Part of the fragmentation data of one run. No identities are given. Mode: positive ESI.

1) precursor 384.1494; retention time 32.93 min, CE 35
{331.1810, 45}|{349.0853, 100}|{366.3348, 5}
{367.1087, 11}|{371.9995, 3}

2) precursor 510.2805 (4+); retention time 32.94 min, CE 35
{501.8477, 5}|{532.4808, 5}|{569.3051, 3}
{598.8190, 12}|{630.4914, 17}|{636.1323, 74}
{636.7921, 100}|{796.1942, 9}|{797.1909, 3}
{1889.0883, 3}|{1912.5011, 3}|{1932.1038, 9}
{1938.1974, 6}|{1957.1332, 3}|{1965.1962, 10}
{1968.1658, 4}|{1989.6005, 9}|{1995.3910, 5}

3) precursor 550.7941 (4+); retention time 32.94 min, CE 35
{537.7126, 44}|{652.7448, 21}|{672.1838, 19}
{672.9039, 19}|{678.4257, 43}|{684.2731, 72}
{690.2759, 100}|{1907.6848, 25}|{1955.4969, 20}
{1974.3514, 18}|{1975.9236, 26}|{1980.4070, 43}
{1981.3368, 35}|{1984.2366, 19}|{1994.7396, 39}
{1995.9769, 22}|{1996.8928, 20}|{1999.3170, 67}

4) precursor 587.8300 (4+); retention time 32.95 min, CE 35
{455.3139, 8}|{550.8027, 9}|{555.2474, 27}
{566.8253, 8}|{569.1994, 13}|{573.5181, 14}
{575.0900, 18}|{576.4423, 28}|{578.1046, 8}
{620.7987, 12}|{701.6591, 23}|{702.3755, 8}
{740.0503, 100}|{1881.5295, 9}|{1922.8507, 24}
{1959.5535, 55}|{1989.5345, 23}|{1994.3737, 8}

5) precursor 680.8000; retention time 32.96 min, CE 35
{316.2531, 7}|{444.4437, 10}|{531.1722, 20}
{569.2282, 7}|{613.0657, 11}|{626.8881, 29}
{630.3454, 70}|{631.1878, 8}|{636.3185, 100}
{637.0347, 27}|{640.3035, 18}|{640.9162, 51}
{643.2573, 7}|{644.9611, 99}|{659.3378, 18}
{662.5740, 12}|{668.4984, 19}|{670.3542, 12}

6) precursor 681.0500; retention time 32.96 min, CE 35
{246.2316, 6}|{316.1036, 8}|{444.3976, 24}
{531.3331, 10}|{568.7878, 9}|{598.8344, 27}
{621.2405, 8}|{627.2822, 18}|{630.3929, 45}
{631.2656, 10}|{636.0103, 8}|{636.6935, 94}
{640.7791, 71}|{644.9903, 100}|{667.8611, 21}
{668.8663, 25}|{669.7109, 6}|{672.2375, 8}

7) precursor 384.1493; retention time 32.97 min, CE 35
{331.2045, 60}|{349.1430, 100}|{367.1900, 4}
{373.0303, 2}

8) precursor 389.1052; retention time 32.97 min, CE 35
{214.9715, 20}|{271.1716, 21}|{289.0992, 100}
{290.0921, 3}|{296.2838, 3}|{315.1748, 3}
{371.0845, 46}|{372.3396, 3}|{379.3866, 3}
{381.9083, 2}|{383.2012, 2}

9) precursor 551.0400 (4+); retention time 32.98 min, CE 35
{529.9326, 17}|{537.6852, 33}|{539.7980, 18}
{542.0535, 17}|{662.4050, 18}|{678.4600, 30}
{684.4333, 91}|{690.0465, 12}|{690.6606, 54}
{1934.8285, 27}|{1946.2706, 100}|{1961.0958, 16}
{1967.6376, 16}|{1968.2897, 19}|{1979.2552, 30}
{1984.9103, 17}|{1987.3660, 36}|{1993.7787, 11}

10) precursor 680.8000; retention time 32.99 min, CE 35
{444.3770, 10}|{446.3895, 11}|{531.3480, 16}
{568.7742, 10}|{598.5697, 15}|{627.6137, 13}
{630.2573, 32}|{630.9513, 14}|{636.3564, 70}
{637.3484, 12}|{640.3923, 31}|{641.0621, 60}
{645.0131, 100}|{660.6182, 10}|{663.2232, 18}
{667.8481, 12}|{669.2188, 11}|{671.8166, 9}

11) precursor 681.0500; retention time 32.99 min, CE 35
{444.4203, 8}|{531.2575, 11}|{621.3868, 5}
{627.2971, 19}|{630.3433, 18}|{630.9482, 23}
{636.3832, 62}|{637.3105, 10}|{640.8656, 66}
{643.6140, 7}|{644.9016, 100}|{645.6570, 12}
{655.6360, 7}|{659.1213, 8}|{665.0129, 7}
{668.1331, 11}|{668.9395, 12}|{672.0095, 10}

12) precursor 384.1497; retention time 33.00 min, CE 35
{331.1881, 49}|{345.8640, 2}|{349.1673, 100}
{353.9409, 3}|{362.2953, 2}|{366.3045, 9}
{367.0064, 7}

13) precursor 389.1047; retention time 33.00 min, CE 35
{203.0443, 3}|{214.9174, 18}|{219.1346, 8}
{246.9583, 2}|{271.1090, 43}|{289.0993, 100}
{290.1592, 15}|{347.7760, 3}|{351.6576, 7}
{371.0474, 47}|{372.1389, 12}|{374.4005, 3}
{375.3330, 3}|{380.1407, 3}|{382.3018, 8}

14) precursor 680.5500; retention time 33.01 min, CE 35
{444.3383, 16}|{531.1997, 10}|{562.8494, 10}
{575.3030, 10}|{592.9032, 9}|{598.8120, 12}
{626.8432, 12}|{627.5041, 11}|{630.2325, 38}
{631.1077, 10}|{636.4756, 99}|{640.4420, 44}
{641.0683, 25}|{642.5696, 11}|{644.8850, 100}
{659.4111, 17}|{660.6368, 10}|{668.6093, 25}

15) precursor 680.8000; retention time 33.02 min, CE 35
{444.4012, 8}|{531.3323, 12}|{562.9709, 8}
{569.8517, 13}|{575.5312, 6}|{627.0135, 21}
{630.1164, 18}|{630.8037, 19}|{636.2126, 53}
{636.8156, 44}|{640.7747, 94}|{645.0975, 100}
{646.9899, 6}|{648.2227, 12}|{663.6807, 10}
{666.8287, 10}|{668.5698, 15}|{670.5234, 14}

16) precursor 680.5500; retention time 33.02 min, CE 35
{444.3316, 28}|{446.3069, 10}|{568.8428, 14}
{569.6790, 12}|{627.0535, 30}|{630.0803, 26}
{630.8060, 45}|{636.4127, 95}|{640.6010, 100}
{644.4067, 55}|{645.0851, 99}|{658.9694, 17}
{665.1612, 16}|{666.0337, 11}|{667.4890, 21}
{668.2431, 13}|{669.1088, 27}|{671.8638, 17}

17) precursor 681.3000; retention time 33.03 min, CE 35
{444.2681, 10}|{446.3621, 12}|{569.3651, 10}
{598.9911, 10}|{630.3780, 11}|{631.0120, 14}
{636.4355, 67}|{637.2476, 29}|{640.8300, 66}
{644.9388, 100}|{645.5714, 44}|{653.2127, 18}
{665.3558, 9}|{667.4489, 10}|{668.2308, 10}
{669.0140, 13}|{672.1445, 30}|{673.0616, 9}

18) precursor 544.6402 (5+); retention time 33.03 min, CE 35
{512.7658, 26}|{516.1666, 17}|{598.2491, 25}
{598.9553, 18}|{636.1589, 17}|{640.3373, 62}
{640.9678, 67}|{643.4910, 24}|{644.6266, 100}
{645.2648, 92}|{659.0580, 22}|{717.1833, 22}
{797.6296, 39}|{1903.3928, 30}|{1927.6161, 19}
{1938.4036, 52}|{1979.0148, 41}|{1980.3519, 74}

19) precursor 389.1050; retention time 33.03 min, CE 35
{214.9472, 18}|{271.1254, 19}|{289.1928, 100}
{290.1941, 4}|{296.2890, 5}|{296.8927, 2}
{315.2435, 6}|{371.1292, 39}|{373.8261, 5}
{377.2028, 4}|{380.3849, 3}

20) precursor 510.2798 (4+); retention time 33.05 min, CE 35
{501.8027, 4}|{503.6652, 4}|{532.6229, 4}
{598.7089, 7}|{627.0705, 2}|{630.4588, 15}
{636.4030, 100}|{796.2962, 7}|{1912.1776, 6}
{1950.8287, 3}|{1955.0930, 5}|{1956.3734, 17}
{1971.5588, 3}|{1987.8635, 2}|{1992.4655, 3}
{1994.1490, 4}|{1995.9856, 4}|{1998.5881, 6}

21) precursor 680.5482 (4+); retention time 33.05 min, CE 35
{636.2794, 22}|{636.9712, 13}|{640.6503, 39}
{644.7369, 35}|{759.0437, 46}|{795.9537, 11}
{797.2106, 100}|{798.0948, 39}|{853.7495, 28}
{859.4373, 77}|{862.3697, 13}|{878.4941, 25}
{897.3870, 13}|{953.7891, 32}|{954.8438, 16}
{1948.0780, 11}|{1975.8287, 20}|{1993.1207, 33}

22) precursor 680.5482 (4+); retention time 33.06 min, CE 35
{636.5010, 44}|{640.1469, 13}|{640.9545, 39}
{644.6843, 28}|{645.2889, 33}|{759.2074, 82}
{791.8058, 14}|{796.9313, 80}|{797.6049, 100}
{798.5052, 40}|{853.3547, 13}|{859.3404, 100}
{860.0738, 90}|{954.0232, 31}|{1927.3063, 20}
{1940.3777, 28}|{1955.2701, 14}|{1987.5090, 29}

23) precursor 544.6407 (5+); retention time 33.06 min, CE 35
{513.0303, 3}|{516.2945, 2}|{569.9806, 3}
{598.2329, 4}|{598.8410, 6}|{636.2726, 2}
{640.5063, 9}|{641.1791, 7}|{644.1572, 5}
{645.1438, 15}|{659.0993, 2}|{797.9538, 3}
{1898.9078, 2}|{1935.2745, 3}|{1993.0569, 100}
{1996.6527, 8}|{1998.6936, 14}

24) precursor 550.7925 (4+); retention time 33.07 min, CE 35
{533.5445, 9}|{537.6641, 6}|{539.5598, 11}
{541.9193, 6}|{678.4151, 5}|{684.7303, 10}
{690.4123, 9}|{1901.9283, 5}|{1933.1488, 13}
{1946.0950, 7}|{1948.7125, 6}|{1951.9594, 9}
{1963.1316, 4}|{1979.3997, 18}|{1980.9564, 21}
{1983.0023, 24}|{1997.1127, 100}|{1998.4166, 5}

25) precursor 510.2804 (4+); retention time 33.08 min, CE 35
{598.5697, 10}|{630.4686, 19}|{636.3925, 100}
{796.2984, 10}|{1877.9192, 6}|{1884.9655, 6}
{1888.9475, 7}|{1893.3334, 10}|{1900.0344, 3}
{1930.7504, 3}|{1934.9279, 6}|{1944.3710, 12}
{1950.0839, 8}|{1962.4607, 22}|{1988.7213, 5}
{1989.5945, 3}|{1995.5842, 4}|{1998.5160, 4}

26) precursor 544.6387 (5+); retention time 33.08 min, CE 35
{569.8140, 26}|{594.0443, 21}|{598.3660, 44}
{623.8613, 18}|{640.7234, 96}|{644.3755, 44}
{645.1797, 100}|{716.8676, 22}|{1758.6780, 42}
{1877.9036, 29}|{1928.4828, 21}|{1945.4534, 83}
{1957.9965, 31}|{1970.5095, 18}|{1973.9640, 17}
{1980.1361, 78}|{1984.6272, 49}|{1999.8077, 44}

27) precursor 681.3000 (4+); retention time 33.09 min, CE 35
{636.4197, 21}|{640.7879, 34}|{644.9399, 41}
{759.0808, 59}|{759.9893, 26}|{797.3243, 100}
{798.0950, 86}|{853.6214, 28}|{859.3379, 81}
{860.0516, 73}|{878.3547, 20}|{879.0469, 20}
{954.3826, 40}|{1919.9069, 38}|{1975.4445, 34}
{1979.8479, 49}|{1983.7242, 15}|{1984.4031, 88}

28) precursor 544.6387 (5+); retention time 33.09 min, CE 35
{512.9395, 11}|{569.9971, 18}|{587.4957, 14}
{594.0102, 21}|{598.3690, 21}|{599.2387, 12}
{640.8027, 100}|{644.3824, 47}|{645.1834, 58}
{717.1249, 12}|{797.5172, 23}|{1808.8102, 26}
{1916.3407, 11}|{1933.4192, 65}|{1940.0808, 95}
{1970.4833, 15}|{1976.5876, 19}|{1992.0569, 16}

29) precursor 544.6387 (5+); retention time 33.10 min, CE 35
{516.5961, 7}|{598.3900, 15}|{640.8060, 22}
{645.0274, 48}|{1908.0699, 11}|{1938.9100, 100}
{1941.6584, 23}|{1945.6545, 16}|{1950.1659, 14}
{1954.7678, 84}|{1956.5341, 15}|{1967.7620, 16}
{1977.2211, 7}|{1978.7678, 23}|{1988.0399, 19}
{1994.7781, 14}|{1996.2826, 18}|{1999.1624, 8}

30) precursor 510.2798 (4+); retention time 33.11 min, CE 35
{501.5577, 4}|{503.8431, 5}|{532.5782, 3}
{592.6331, 3}|{598.7263, 10}|{626.8538, 2}
{630.4158, 16}|{636.3678, 100}|{796.3671, 8}
{1891.3505, 17}|{1905.4049, 14}|{1961.1384, 4}
{1969.6080, 30}|{1971.6066, 3}|{1979.1135, 3}
{1989.3971, 2}|{1996.6354, 13}|{1998.4445, 18}

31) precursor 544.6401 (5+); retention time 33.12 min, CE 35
{512.7632, 12}|{516.3088, 13}|{569.6949, 10}
{598.4194, 16}|{636.4764, 11}|{640.7115, 51}
{641.5605, 9}|{645.1872, 66}|{717.1014, 9}
{1910.6741, 74}|{1931.0795, 19}|{1938.5865, 37}
{1953.6805, 12}|{1957.1307, 100}|{1966.2288, 9}
{1986.4182, 8}|{1992.6819, 12}|{1995.4427, 12}

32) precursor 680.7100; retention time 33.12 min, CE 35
{444.3464, 15}|{531.1457, 23}|{562.7233, 12}
{569.6826, 10}|{598.7167, 15}|{612.8006, 10}
{616.4688, 10}|{627.9529, 10}|{630.4294, 26}
{636.1437, 39}|{637.0377, 26}|{640.5967, 100}
{644.9999, 94}|{646.4316, 9}|{650.1595, 8}
{651.3630, 11}|{666.9143, 7}|{669.0967, 12}

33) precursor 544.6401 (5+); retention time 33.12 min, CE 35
{516.1404, 20}|{535.6697, 10}|{569.7798, 13}
{598.4876, 44}|{636.4609, 18}|{640.7064, 100}
{641.5555, 16}|{644.9894, 87}|{645.8532, 24}
{659.3197, 11}|{717.0710, 13}|{759.1390, 14}
{797.4866, 19}|{1925.5887, 17}|{1941.9493, 30}
{1951.7172, 14}|{1983.0687, 38}|{1988.3757, 12}

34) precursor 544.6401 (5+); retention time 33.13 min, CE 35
{516.3206, 14}|{527.3892, 12}|{598.5432, 55}
{636.2519, 20}|{640.6117, 54}|{644.1706, 14}
{644.9460, 100}|{758.9994, 13}|{797.8110, 21}
{1769.2948, 17}|{1845.0924, 21}|{1931.9091, 59}
{1951.4247, 13}|{1962.5294, 21}|{1977.2981, 26}
{1990.8724, 23}|{1992.2994, 70}|{1996.1096, 31}

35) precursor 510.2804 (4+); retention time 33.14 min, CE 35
{503.4904, 3}|{598.5354, 12}|{626.9677, 3}
{630.2900, 15}|{636.3068, 100}|{674.6600, 3}
{796.2936, 15}|{1840.7849, 5}|{1909.4441, 3}
{1939.9889, 3}|{1950.7379, 5}|{1960.6749, 6}
{1961.6559, 9}|{1964.0219, 3}|{1971.1517, 3}
{1978.5824, 16}|{1982.9739, 12}|{1998.0862, 7}

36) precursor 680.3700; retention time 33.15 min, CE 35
{444.3582, 15}|{598.4600, 33}|{608.7260, 14}
{627.0070, 24}|{630.2027, 45}|{636.1783, 70}
{636.8210, 23}|{640.2265, 52}|{640.8277, 43}
{644.7286, 100}|{648.8461, 14}|{656.4749, 15}
{657.6030, 15}|{659.3672, 27}|{666.2788, 21}
{668.9232, 20}|{669.6249, 15}|{672.2610, 14}

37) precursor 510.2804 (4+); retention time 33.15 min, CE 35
{500.5714, 2}|{501.7833, 3}|{503.6318, 9}
{567.1085, 2}|{598.9714, 5}|{630.3821, 12}
{631.1947, 3}|{635.8207, 3}|{636.5048, 100}
{796.2602, 7}|{1842.1863, 5}|{1937.8429, 10}
{1947.5525, 8}|{1951.8557, 4}|{1963.4388, 5}
{1985.2858, 3}|{1998.3551, 11}|{1999.4703, 6}

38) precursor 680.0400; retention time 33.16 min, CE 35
{444.4630, 18}|{531.3116, 19}|{568.9464, 17}
{569.8212, 11}|{592.5535, 13}|{597.7438, 15}
{626.8660, 48}|{630.3004, 70}|{636.2188, 100}
{636.9020, 15}|{640.3784, 41}|{644.7351, 68}
{658.8401, 24}|{662.1154, 19}|{665.8434, 20}
{667.5293, 48}|{668.5998, 23}|{669.4894, 15}

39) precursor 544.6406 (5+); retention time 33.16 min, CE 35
{513.1608, 12}|{516.1075, 25}|{533.7805, 12}
{569.5667, 12}|{598.1279, 12}|{598.8152, 38}
{636.3510, 26}|{640.4996, 56}|{641.1767, 53}
{644.2943, 16}|{645.0186, 100}|{645.7327, 17}
{659.4921, 13}|{717.3318, 12}|{797.5447, 26}
{1898.5826, 12}|{1968.5349, 18}|{1997.3011, 21}

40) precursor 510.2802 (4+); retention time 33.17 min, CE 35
{477.5220, 3}|{496.9662, 3}|{503.5586, 4}
{592.6824, 3}|{598.4225, 9}|{612.0585, 5}
{630.2939, 16}|{636.2657, 100}|{636.9640, 8}
{795.9915, 5}|{796.7241, 6}|{1840.6981, 8}
{1843.6414, 10}|{1904.6635, 8}|{1916.9607, 7}
{1951.7478, 3}|{1978.6593, 3}|{1996.6808, 10}

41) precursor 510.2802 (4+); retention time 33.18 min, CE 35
{501.3771, 3}|{502.1310, 5}|{503.8020, 4}
{598.7025, 8}|{626.8318, 3}|{630.3685, 11}
{631.2590, 3}|{636.4727, 100}|{796.2843, 8}
{797.2354, 4}|{1832.0104, 4}|{1950.7811, 3}
{1961.3264, 3}|{1974.5673, 14}|{1978.9719, 18}
{1990.3632, 9}|{1997.0789, 6}|{1999.5963, 3}

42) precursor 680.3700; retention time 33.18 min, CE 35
{444.3615, 17}|{446.3174, 10}|{531.1036, 12}
{569.3168, 16}|{598.6730, 13}|{621.1574, 12}
{627.1082, 26}|{630.3898, 57}|{636.2865, 100}
{640.5353, 98}|{643.8996, 13}|{644.8361, 88}
{647.9606, 12}|{651.7862, 12}|{658.2399, 9}
{666.5699, 18}|{667.6036, 12}|{668.9381, 27}

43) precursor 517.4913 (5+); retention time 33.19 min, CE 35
{478.0804, 8}|{481.6288, 15}|{508.5639, 10}
{570.2916, 8}|{577.1786, 100}|{578.1810, 8}
{581.5125, 30}|{622.0344, 57}|{622.6396, 30}
{676.4132, 8}|{736.3288, 12}|{1930.1790, 10}
{1932.3961, 20}|{1942.8835, 7}|{1951.5438, 11}
{1962.3099, 18}|{1984.2194, 9}|{1985.0763, 36}

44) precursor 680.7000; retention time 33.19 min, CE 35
{316.0796, 6}|{444.4525, 9}|{446.3221, 12}
{531.4158, 9}|{598.4263, 6}|{627.2427, 32}
{630.2574, 25}|{636.3150, 46}|{640.6401, 82}
{644.8154, 100}|{645.8370, 14}|{651.0252, 9}
{662.4537, 17}|{665.6013, 12}|{666.5223, 16}
{667.5625, 16}|{668.7502, 19}|{672.2020, 10}

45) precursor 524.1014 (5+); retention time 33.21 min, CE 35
{412.6207, 9}|{425.9584, 9}|{437.4179, 26}
{465.7842, 21}|{515.5168, 9}|{549.9566, 63}
{576.9389, 9}|{583.0120, 100}|{620.6857, 24}
{658.8798, 12}|{758.4804, 13}|{759.5262, 8}
{854.5635, 8}|{1944.6653, 10}|{1959.2909, 7}
{1969.2444, 11}|{1970.3147, 10}|{1998.8386, 17}

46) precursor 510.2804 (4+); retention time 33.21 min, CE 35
{499.6801, 2}|{501.6815, 4}|{503.5951, 3}
{566.8737, 2}|{592.6631, 2}|{598.5009, 8}
{611.9506, 3}|{626.9441, 4}|{630.2856, 13}
{636.2545, 100}|{637.2524, 3}|{795.9818, 5}
{796.5845, 4}|{1814.3406, 3}|{1948.7350, 2}
{1960.2561, 2}|{1965.8328, 4}|{1992.5153, 13}

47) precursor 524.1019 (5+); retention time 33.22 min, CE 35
{412.7590, 12}|{425.9382, 20}|{436.4028, 11}
{437.4221, 35}|{461.3840, 13}|{465.8618, 25}
{494.3504, 15}|{550.1077, 81}|{577.1397, 11}
{583.1164, 100}|{620.8571, 36}|{658.5867, 13}
{758.4677, 21}|{1934.5431, 41}|{1958.2238, 10}
{1981.8534, 20}|{1985.2260, 10}|{1993.2709, 14}

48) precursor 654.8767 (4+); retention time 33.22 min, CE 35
{549.7946, 16}|{582.9980, 88}|{583.7613, 13}
{620.7642, 100}|{647.0068, 23}|{701.7097, 14}
{758.4329, 29}|{759.5689, 14}|{777.3957, 15}
{815.3929, 17}|{824.7461, 10}|{871.6241, 12}
{873.8057, 14}|{1891.4589, 14}|{1923.4542, 13}
{1958.9291, 11}|{1982.9979, 13}|{1985.6141, 20}

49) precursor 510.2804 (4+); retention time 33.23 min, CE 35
{499.8793, 5}|{501.9429, 3}|{598.5895, 8}
{626.9111, 3}|{630.2282, 8}|{636.4359, 100}
{796.1147, 5}|{1861.1125, 6}|{1871.9305, 4}
{1932.0017, 3}|{1935.5226, 11}|{1956.4908, 13}
{1962.4506, 3}|{1972.5258, 6}|{1980.9451, 5}
{1993.5369, 19}|{1998.5736, 15}|{1999.6086, 7}

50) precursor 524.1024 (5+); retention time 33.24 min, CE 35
{412.6915, 9}|{426.1069, 18}|{430.6844, 9}
{431.8759, 11}|{433.0052, 14}|{437.4826, 30}
{465.7133, 27}|{494.3903, 10}|{506.4838, 9}
{515.5208, 12}|{549.9380, 81}|{582.9727, 100}
{583.6681, 13}|{620.6325, 38}|{658.7168, 18}
{758.5553, 22}|{1919.3134, 13}|{1924.7303, 18}

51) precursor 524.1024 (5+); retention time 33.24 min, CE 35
{412.6813, 12}|{425.8501, 14}|{432.9153, 12}
{436.8241, 14}|{437.4464, 19}|{465.6462, 16}
{506.6747, 11}|{549.8276, 70}|{576.8850, 11}
{582.9607, 100}|{620.5726, 35}|{758.4828, 11}
{1927.1804, 11}|{1936.5424, 14}|{1948.0651, 19}
{1976.7633, 26}|{1984.3458, 12}|{1989.5540, 11}

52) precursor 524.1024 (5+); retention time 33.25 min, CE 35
{426.0433, 13}|{430.4929, 9}|{432.9210, 12}
{437.3852, 38}|{465.7363, 22}|{506.4998, 8}
{549.9397, 71}|{550.7752, 15}|{582.9575, 100}
{583.6992, 22}|{620.6921, 29}|{758.4658, 18}
{759.5673, 9}|{854.6334, 10}|{1902.5648, 45}
{1914.2108, 19}|{1977.9135, 10}|{1997.5543, 21}

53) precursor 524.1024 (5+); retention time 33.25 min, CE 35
{412.7878, 12}|{426.0382, 10}|{432.9611, 7}
{437.4100, 22}|{461.3189, 7}|{465.7329, 23}
{494.2354, 11}|{515.4229, 6}|{549.7462, 31}
{550.3735, 49}|{577.0764, 9}|{583.1418, 100}
{620.7726, 30}|{658.6865, 8}|{741.5400, 6}
{758.4929, 15}|{871.6087, 6}|{1962.8900, 15}

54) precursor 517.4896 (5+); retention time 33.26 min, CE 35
{481.5897, 13}|{549.8964, 8}|{577.0830, 100}
{577.7936, 33}|{581.4556, 26}|{622.2847, 96}
{1888.9127, 23}|{1949.1732, 16}|{1959.7800, 20}
{1975.9377, 12}|{1981.5326, 20}|{1985.0095, 90}
{1986.4290, 8}|{1988.6637, 8}|{1990.3373, 37}
{1994.0055, 11}|{1994.9753, 17}|{1998.9459, 10}

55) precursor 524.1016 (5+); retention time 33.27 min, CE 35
{412.8491, 11}|{432.9453, 11}|{437.3807, 24}
{465.6454, 20}|{549.8522, 62}|{576.9536, 11}
{583.0815, 100}|{620.7545, 34}|{658.5896, 8}
{758.5081, 16}|{1933.5953, 9}|{1959.9762, 12}
{1966.4027, 8}|{1968.4305, 19}|{1976.0929, 14}
{1981.0027, 8}|{1992.2184, 28}|{1999.9890, 10}

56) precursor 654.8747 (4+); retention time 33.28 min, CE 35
{507.0167, 13}|{550.0201, 27}|{583.0554, 100}
{620.7693, 94}|{701.5423, 14}|{702.2727, 13}
{734.2664, 11}|{758.5121, 27}|{777.4572, 16}
{815.3705, 18}|{824.3604, 13}|{871.5652, 12}
{1888.8293, 12}|{1917.1151, 18}|{1933.4352, 16}
{1947.9603, 58}|{1975.8446, 72}|{1996.3383, 45}

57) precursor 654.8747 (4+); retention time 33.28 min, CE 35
{506.8604, 13}|{549.9786, 17}|{582.9200, 60}
{620.6278, 65}|{646.9784, 9}|{701.7248, 21}
{758.5218, 27}|{777.6118, 14}|{815.1086, 32}
{824.2178, 9}|{871.5427, 11}|{873.8326, 22}
{1824.7015, 17}|{1967.2820, 100}|{1976.3073, 9}
{1980.3733, 19}|{1998.3729, 9}|{1999.7179, 35}

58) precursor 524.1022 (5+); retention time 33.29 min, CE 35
{412.7516, 18}|{436.3705, 7}|{437.4990, 19}
{465.8384, 14}|{494.2971, 9}|{502.0225, 8}
{515.0942, 17}|{549.8488, 71}|{583.0208, 100}
{620.6768, 24}|{739.4911, 12}|{758.4630, 13}
{871.6375, 7}|{1829.9880, 8}|{1906.1517, 22}
{1950.0696, 8}|{1991.3362, 29}|{1998.5145, 15}

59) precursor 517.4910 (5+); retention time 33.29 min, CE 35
{481.6609, 8}|{508.3367, 6}|{510.5547, 5}
{573.0998, 6}|{577.3527, 100}|{581.3799, 20}
{622.3484, 55}|{736.3297, 8}|{1852.6199, 15}
{1922.7333, 6}|{1962.7068, 11}|{1964.5164, 10}
{1968.2087, 25}|{1973.5184, 5}|{1976.6208, 21}
{1980.7418, 13}|{1987.3429, 8}|{1990.6615, 8}

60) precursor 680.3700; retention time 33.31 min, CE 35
{444.2039, 15}|{531.3214, 15}|{592.7695, 11}
{608.9754, 28}|{626.7316, 35}|{627.5229, 11}
{630.2934, 44}|{636.2926, 100}|{640.5218, 58}
{642.6663, 12}|{644.7530, 96}|{653.8665, 11}
{659.2023, 28}|{660.0234, 12}|{661.9460, 16}
{666.4514, 31}|{667.5825, 17}|{668.7874, 26}

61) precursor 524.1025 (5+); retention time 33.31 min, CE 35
{412.7941, 11}|{425.9360, 13}|{430.4217, 16}
{436.5574, 11}|{437.4141, 32}|{465.6522, 29}
{494.4189, 17}|{507.1395, 10}|{513.7224, 14}
{549.9597, 72}|{550.6962, 24}|{583.0544, 100}
{620.7538, 43}|{758.5756, 12}|{1984.8313, 10}
{1988.7179, 20}|{1991.2751, 16}|{1998.5585, 10}

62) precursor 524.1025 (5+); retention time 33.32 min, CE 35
{412.6787, 13}|{425.9264, 9}|{430.4736, 8}
{436.5200, 8}|{437.3340, 19}|{465.5575, 20}
{494.3838, 8}|{512.9432, 18}|{549.8375, 61}
{550.6585, 8}|{583.0425, 100}|{620.6646, 15}
{741.4653, 9}|{758.5475, 16}|{854.5005, 10}
{1913.9923, 11}|{1930.8490, 37}|{1998.7289, 13}

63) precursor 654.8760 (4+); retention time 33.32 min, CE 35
{582.9304, 82}|{620.6516, 100}|{621.2884, 14}
{758.5247, 23}|{777.5299, 28}|{815.1781, 22}
{871.7295, 14}|{1892.7784, 38}|{1928.4281, 27}
{1952.5978, 61}|{1962.5951, 18}|{1968.3430, 44}
{1972.4026, 25}|{1988.6516, 20}|{1990.6683, 42}
{1992.9137, 73}|{1995.8313, 16}|{1999.6610, 30}

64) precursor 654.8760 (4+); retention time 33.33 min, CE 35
{549.9902, 23}|{582.8974, 100}|{620.6608, 95}
{642.6038, 19}|{644.5999, 14}|{647.1251, 19}
{701.9901, 17}|{758.5793, 25}|{777.3968, 19}
{815.1979, 17}|{871.6442, 16}|{873.8831, 14}
{1882.8324, 17}|{1891.8596, 13}|{1916.6301, 23}
{1924.2991, 14}|{1974.0052, 17}|{1991.4227, 29}

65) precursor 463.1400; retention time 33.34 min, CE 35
{271.1341, 15}|{289.2162, 10}|{327.2692, 2}
{340.8619, 4}|{345.2749, 24}|{363.1826, 100}
{364.2048, 5}|{389.2837, 3}|{423.9229, 2}
{444.4436, 3}|{445.1939, 28}|{446.2752, 3}
{447.0670, 5}|{449.4740, 4}|{453.1812, 4}
{454.2156, 7}

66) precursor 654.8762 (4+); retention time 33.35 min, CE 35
{550.0121, 14}|{583.0321, 74}|{583.7677, 11}
{620.8237, 100}|{645.5995, 14}|{647.3196, 28}
{701.6984, 17}|{758.5667, 15}|{777.4827, 12}
{801.9476, 26}|{871.5832, 12}|{930.3749, 10}
{1858.3333, 11}|{1920.5477, 18}|{1964.0792, 14}
{1989.8191, 13}|{1992.3268, 14}|{1995.8622, 18}

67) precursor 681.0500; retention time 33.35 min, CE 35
{444.3035, 11}|{531.2452, 14}|{568.8893, 22}
{569.8411, 16}|{598.8828, 8}|{609.4770, 9}
{627.4097, 12}|{630.2270, 34}|{630.9825, 17}
{636.6205, 65}|{637.3918, 17}|{640.2723, 22}
{640.9123, 49}|{644.9589, 100}|{660.4866, 16}
{662.0502, 9}|{668.2217, 18}|{668.9969, 16}

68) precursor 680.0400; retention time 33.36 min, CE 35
{444.1632, 24}|{569.4750, 40}|{574.8819, 21}
{608.6214, 100}|{609.5570, 27}|{626.8227, 31}
{630.2017, 57}|{636.1782, 92}|{640.4283, 35}
{644.6826, 58}|{645.6613, 30}|{647.9676, 28}
{651.5535, 25}|{657.5380, 31}|{658.3163, 19}
{668.2469, 55}|{669.1252, 38}|{670.2698, 27}

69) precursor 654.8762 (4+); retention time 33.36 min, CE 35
{583.0731, 95}|{620.5605, 50}|{621.2288, 22}
{871.5898, 20}|{1846.7141, 42}|{1867.8995, 82}
{1915.7693, 28}|{1923.4755, 42}|{1935.9698, 57}
{1939.6018, 64}|{1946.9856, 36}|{1962.0017, 100}
{1980.0165, 44}|{1986.4237, 26}|{1991.0842, 47}
{1994.7478, 27}|{1997.9310, 22}|{1999.5154, 56}

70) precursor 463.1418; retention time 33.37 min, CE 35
{263.2809, 3}|{271.1800, 19}|{289.2015, 7}
{345.3207, 25}|{363.2670, 100}|{364.2111, 7}
{389.1797, 8}|{419.2444, 4}|{444.0582, 4}
{445.2798, 37}|{453.8277, 11}

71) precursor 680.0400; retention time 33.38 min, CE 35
{444.3065, 14}|{531.2269, 18}|{575.1563, 14}
{598.7144, 22}|{608.5614, 100}|{609.2405, 28}
{626.5496, 29}|{630.4172, 60}|{636.3437, 81}
{638.9814, 13}|{640.2266, 19}|{644.6754, 36}
{647.4565, 16}|{658.8067, 19}|{662.4175, 42}
{666.3931, 30}|{668.2832, 16}|{668.8982, 16}

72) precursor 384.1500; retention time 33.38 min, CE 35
{331.0724, 4}|{349.0701, 100}|{351.2807, 2}
{365.3897, 4}|{366.3701, 5}|{367.0959, 19}
{371.9101, 3}

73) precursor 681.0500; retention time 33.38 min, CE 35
{444.3344, 15}|{626.7857, 13}|{630.5161, 27}
{636.4127, 100}|{637.1464, 15}|{640.6264, 47}
{641.4016, 17}|{644.9793, 89}|{645.9810, 11}
{652.7761, 13}|{655.1854, 16}|{662.0899, 13}
{663.1909, 13}|{665.1932, 15}|{667.0783, 24}
{669.5258, 51}|{670.3805, 14}|{671.8131, 18}

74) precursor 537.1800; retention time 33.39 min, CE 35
{271.1979, 5}|{289.1942, 8}|{419.2581, 12}
{437.2247, 100}|{438.3021, 12}|{476.8749, 4}
{486.5549, 5}|{494.9410, 19}|{500.7544, 4}
{515.4360, 6}|{516.7916, 7}|{518.6083, 9}
{519.2620, 40}|{520.3022, 7}|{522.6252, 5}
{525.5286, 4}|{527.4302, 18}|{528.8550, 5}

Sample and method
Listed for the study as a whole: food metagenome, blank sample
MS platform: LTQ-FT (Thermo Fisher Scientific)
Sample: food: Bread; organism: food metagenome
Study: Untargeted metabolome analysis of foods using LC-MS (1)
